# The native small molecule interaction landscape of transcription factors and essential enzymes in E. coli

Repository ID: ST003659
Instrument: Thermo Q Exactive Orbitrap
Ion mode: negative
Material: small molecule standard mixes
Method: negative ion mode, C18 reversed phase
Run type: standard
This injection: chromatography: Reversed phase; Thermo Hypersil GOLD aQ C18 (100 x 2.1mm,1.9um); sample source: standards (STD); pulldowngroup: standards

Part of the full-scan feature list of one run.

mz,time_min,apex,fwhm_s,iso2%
658.925,0.72,7.7e4,4,-
399.008,0.72,6.7e4,4,-
284.388,0.72,6.0e4,4,-
458.839,0.72,4.1e4,12,-
397.008,0.73,9.6e4,5,-
594.946,0.73,8.4e4,4,-
656.924,0.73,6.1e4,4,-
550.801,0.73,4.3e4,4,-
752.752,0.73,3.4e4,17,-
525.806,0.73,2.9e4,10,-
422.849,0.75,1.2e5,24,-
327.861,0.75,1.1e5,25,-
292.891,0.75,5.2e4,23,-
189.930,0.75,4.0e4,11,-
348.940,0.75,3.9e4,20,-
328.880,0.75,3.8e4,15,-
465.818,0.75,3.3e4,14,-
490.328,0.75,2.8e4,12,-
915.879,0.77,1.0e5,5,-
674.932,0.77,7.7e4,4,-
276.897,0.77,6.9e4,20,-
602.127,0.77,5.7e4,4,-
412.019,0.77,4.6e4,4,-
673.935,0.77,4.0e4,4,-
155.056,0.77,3.9e4,4,-
276.881,0.77,2.9e4,7,-
723.951,0.78,1.3e5,4,-
350.042,0.78,1.2e5,5,-
853.908,0.78,1.0e5,5,-
769.943,0.78,8.4e4,5,-
310.857,0.78,8.3e4,22,-
302.065,0.78,7.0e4,4,-
370.868,0.78,6.6e4,23,-
182.895,0.78,6.2e4,19,-
889.879,0.78,5.6e4,5,-
238.766,0.78,5.4e4,4,-
160.981,0.78,3.2e4,16,-
170.870,0.80,8.6e4,26,-
250.987,0.80,3.7e4,15,-
816.717,0.80,3.4e4,11,-
687.798,0.80,3.3e4,8,-
340.915,0.81,1.0e5,33,-
407.995,0.81,8.1e4,5,-
553.930,0.81,7.6e4,6,-
172.867,0.81,6.3e4,26,-
282.907,0.81,4.5e4,27,-
450.820,0.81,3.0e4,12,-
454.820,0.83,1.3e5,26,-
604.779,0.83,4.4e4,7,-
465.318,0.83,4.4e4,13,-
736.712,0.83,4.0e4,10,-
588.776,0.83,3.9e4,11,-
964.673,0.83,3.8e4,9,-
515.797,0.83,3.7e4,11,-
311.925,0.83,3.3e4,18,-
866.667,0.83,3.2e4,12,-
768.735,0.83,3.1e4,11,-
498.826,0.83,2.6e4,10,-
324.863,0.85,1.1e5,27,-
620.802,0.85,6.3e4,19,-
518.841,0.85,5.5e4,19,-
240.910,0.85,5.1e4,20,-
358.889,0.85,4.5e4,16,-
504.879,0.85,4.2e4,14,-
684.730,0.85,3.9e4,13,-
479.804,0.85,3.7e4,10,-
463.819,0.85,3.6e4,10,-
772.741,0.85,3.5e4,11,-
782.770,0.85,3.4e4,10,-
754.721,0.85,3.4e4,11,-
738.744,0.85,3.3e4,11,-
486.852,0.85,3.2e4,12,-
372.869,0.85,3.1e4,12,-
643.753,0.85,3.1e4,9,-
578.802,0.85,3.0e4,11,-
339.919,0.86,9.8e4,40,-
456.820,0.86,7.2e4,24,-
326.863,0.86,5.8e4,27,-
586.776,0.86,5.1e4,15,-
504.836,0.86,4.4e4,11,-
682.766,0.86,4.3e4,10,-
528.800,0.86,3.9e4,17,-
928.702,0.86,3.9e4,9,-
530.799,0.86,3.9e4,12,-
440.815,0.86,3.4e4,14,-
792.790,0.86,3.1e4,11,-
742.730,0.86,3.0e4,9,-
780.755,0.86,2.7e4,5,-
535.795,0.86,2.5e4,8,-
553.829,0.88,7.1e4,15,-
584.778,0.88,4.9e4,14,-
356.875,0.88,3.7e4,12,-
996.625,0.88,3.4e4,11,-
488.846,0.88,3.4e4,14,-
398.843,0.88,3.4e4,21,-
459.827,0.88,2.8e4,9,-
714.758,0.88,2.6e4,7,-
646.783,0.90,7.5e4,13,-
588.812,0.90,5.7e4,13,-
406.892,0.90,5.6e4,20,-
